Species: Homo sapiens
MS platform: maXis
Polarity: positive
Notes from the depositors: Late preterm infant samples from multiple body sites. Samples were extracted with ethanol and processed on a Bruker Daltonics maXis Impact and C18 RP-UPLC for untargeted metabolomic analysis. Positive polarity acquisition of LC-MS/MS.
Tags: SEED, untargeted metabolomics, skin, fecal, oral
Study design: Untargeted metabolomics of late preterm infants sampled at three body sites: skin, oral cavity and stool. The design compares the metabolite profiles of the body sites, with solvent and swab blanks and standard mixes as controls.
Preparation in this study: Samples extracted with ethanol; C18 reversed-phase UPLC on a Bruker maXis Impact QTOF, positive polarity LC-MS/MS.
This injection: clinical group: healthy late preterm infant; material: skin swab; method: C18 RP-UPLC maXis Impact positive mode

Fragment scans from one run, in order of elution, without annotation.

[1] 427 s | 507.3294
89.061=32
121.069=28
133.089=77
142.061=25
145.024=16
149.064=20
177.118=31
243.126=23
247.214=22
277.106=23
375.207=16
381.204=19
421.230=29
435.163=17
504.314=100
504.822=49
505.320=58
505.798=18

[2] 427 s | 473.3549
133.084=3
177.117=2
353.206=1
363.185=1
371.221=2
381.317=1
427.334=3
471.275=1
471.322=2
473.359=100

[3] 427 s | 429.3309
81.075=1
109.104=1
179.010=2
207.059=1
215.027=1
251.084=2
282.095=1
324.337=4
369.182=4
406.272=2
429.331=100

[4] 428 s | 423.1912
85.103=2
105.035=4
153.000=2
163.081=3
180.994=4
301.151=34
302.145=3
335.199=3
353.212=7
354.215=2
371.222=12
372.228=5
419.185=3
420.216=2
420.295=29
421.294=6
423.191=100

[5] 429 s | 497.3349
85.103=3
89.063=3
133.089=7
175.098=1
213.114=1
241.219=1
251.086=2
419.237=1
494.326=9
494.829=7
495.298=7
497.334=100

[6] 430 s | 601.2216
89.062=2
133.089=2
163.081=1
177.116=1
233.086=18
234.088=3
261.117=1
365.150=2
381.105=22
382.108=5
409.139=1
479.181=8
480.184=2
599.379=3
601.222=100

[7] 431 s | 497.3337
89.062=3
122.070=1
124.082=1
133.088=4
144.082=2
166.100=1
177.116=3
233.076=1
240.116=1
241.224=1
251.090=1
277.110=1
333.194=1
472.815=2
477.308=1
494.325=10
494.388=1
494.829=8
495.327=7
497.334=100

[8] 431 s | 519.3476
89.062=3
133.089=3
516.343=7
516.838=8
517.386=57
519.348=100

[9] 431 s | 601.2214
89.061=1
133.091=2
149.064=1
233.085=19
234.089=2
261.118=2
365.148=2
381.107=22
382.109=4
383.110=1
479.183=14
480.187=4
599.375=1
601.222=100

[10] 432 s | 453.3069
89.062=4
107.090=2
133.090=6
149.067=2
196.093=3
227.108=2
251.091=3
277.106=3
375.208=3
419.242=2
428.288=3
428.779=3
433.342=2
437.246=2
450.300=32
450.799=31
451.301=12
451.805=3
453.307=100

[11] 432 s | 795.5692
133.090=1
793.554=2
795.567=100

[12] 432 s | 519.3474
89.063=3
133.089=4
516.339=9
516.842=6
517.384=55
519.348=100

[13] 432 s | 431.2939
89.062=6
133.090=9
207.059=5
406.272=6
406.772=4
428.283=37
428.787=25
429.331=100
431.292=42

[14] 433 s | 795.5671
133.090=1
793.499=1
793.548=1
795.567=100

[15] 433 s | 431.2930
233.082=5
406.274=6
428.281=35
428.785=32
429.332=100
431.292=57

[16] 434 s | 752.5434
749.521=2
752.544=100

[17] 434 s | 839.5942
836.643=1
837.583=1
839.596=100

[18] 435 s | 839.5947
836.641=1
837.573=2
839.593=100

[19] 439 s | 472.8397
89.061=100
111.081=29
133.089=98
144.076=24
166.095=24
177.120=62
207.060=33
233.075=40
251.087=54
277.102=33
278.105=24
318.211=27
333.199=46
377.219=24
419.237=23
450.298=61
450.796=41
471.331=48

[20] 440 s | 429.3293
89.062=1
102.071=1
109.101=1
121.104=1
133.089=2
205.097=1
207.057=1
233.072=1
234.077=1
251.086=2
274.193=1
277.103=2
406.269=2
406.768=1
429.330=100

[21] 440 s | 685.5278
85.102=5
89.060=20
111.118=5
127.150=9
131.075=7
133.089=100
134.094=6
177.116=41
183.216=17
265.168=6
271.268=6
337.117=5
341.279=9
355.296=17
450.794=5
461.288=5
503.321=7
619.454=11
651.414=5
682.430=13
683.426=12

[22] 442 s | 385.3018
89.063=2
161.067=5
163.029=2
181.045=2
207.059=8
218.104=3
233.046=3
233.074=6
249.127=3
251.084=9
271.138=3
274.191=3
277.103=6
278.109=3
321.130=6
362.245=8
365.158=3
385.303=100

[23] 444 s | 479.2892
89.060=7
133.089=10
137.002=35
177.116=8
191.015=15
193.067=6
201.000=14
219.011=100
220.016=9
237.021=10
275.071=8
283.180=6
293.085=9
349.149=7
476.322=8
476.817=5
477.329=10

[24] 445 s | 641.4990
89.061=9
133.089=19
177.117=10
325.208=100
326.209=14
337.113=77
338.116=14

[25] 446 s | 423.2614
134.987=10
152.998=45
162.983=32
180.994=100
181.998=5
199.005=15
237.058=4

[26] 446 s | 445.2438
179.072=7
259.041=7
315.105=8
333.116=6
389.180=11
443.346=100
445.244=27

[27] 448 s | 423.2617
134.987=11
152.998=49
162.983=36
180.994=100
181.998=4
199.006=15

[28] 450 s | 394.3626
89.062=78
133.088=78
134.093=23
151.100=25
177.117=33
195.128=100
309.284=26
391.769=23

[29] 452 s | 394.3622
89.063=45
133.090=80
195.125=100
391.765=35

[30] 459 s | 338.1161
251.084=27
277.103=22
338.118=100

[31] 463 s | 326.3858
183.080=1
184.208=1
186.226=17
187.228=2
326.385=100

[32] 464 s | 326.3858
184.206=1
186.226=18
187.230=3
326.385=100

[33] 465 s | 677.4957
337.112=29
338.115=5
365.145=52
366.147=10
677.495=100

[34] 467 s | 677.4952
337.113=32
338.112=4
365.144=67
366.147=11
677.496=100

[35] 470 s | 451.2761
205.161=7
233.158=7
337.109=5
395.216=6
449.337=7
451.276=100

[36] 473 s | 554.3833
551.385=10
552.388=5
554.384=100

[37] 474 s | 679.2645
337.112=46
338.114=10
365.144=100
366.148=24
677.495=54

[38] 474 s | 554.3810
551.337=4
551.403=5
551.842=3
551.879=4
552.374=3
554.382=100

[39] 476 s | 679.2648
337.111=50
338.115=9
365.144=100
366.147=29
677.495=34

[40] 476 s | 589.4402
411.371=100
412.374=23
589.441=50

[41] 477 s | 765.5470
337.089=4
449.311=36
450.315=13
451.272=14
451.322=2
452.277=2
765.551=100

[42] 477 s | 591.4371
411.371=100
412.375=30
413.378=5
429.385=5
589.440=35

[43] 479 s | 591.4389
411.371=80
412.373=27
413.377=6
589.441=100
591.444=11

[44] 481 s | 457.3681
95.085=4
121.102=5
149.062=10
173.136=5
177.171=4
191.185=7
193.162=9
215.148=7
283.216=6
369.322=7
403.345=6
404.344=5
421.354=59
422.358=21
437.353=19
438.351=10
439.365=32
440.373=10
455.297=8
455.362=100

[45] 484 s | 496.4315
133.088=64
177.116=32
365.203=57
439.203=45
441.216=86
493.343=100
494.336=44
494.567=44

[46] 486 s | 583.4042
117.092=3
267.159=3
337.109=2
483.377=6
505.348=2
558.026=2
581.297=3
581.340=2
581.405=3
583.404=100

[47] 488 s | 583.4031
125.096=2
133.089=4
175.139=2
267.154=2
337.111=3
447.322=2
483.378=2
558.027=3
580.374=2
581.407=2
583.402=100

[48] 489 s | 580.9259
180.992=42
227.132=22
235.004=44
244.990=15
262.999=100
267.163=24
319.069=17
393.140=16
483.375=17
579.365=35

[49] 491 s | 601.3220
177.031=3
179.071=9
259.039=11
315.102=33
316.106=4
365.147=2
427.193=2
443.189=4
445.204=2
471.184=9
472.187=3
489.193=2
499.251=10
500.256=2
501.268=5
527.248=16
528.250=5
545.258=15
546.262=5
601.322=100

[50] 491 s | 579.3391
152.996=5
162.981=8
180.993=46
199.004=10
216.994=8
219.008=10
235.004=29
237.057=8
244.989=19
262.999=100
264.002=7
291.068=4
319.063=15
375.127=6
393.138=6
449.202=8

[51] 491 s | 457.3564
133.104=3
149.058=3
181.013=3
199.029=10
217.039=4
437.332=3
457.359=100
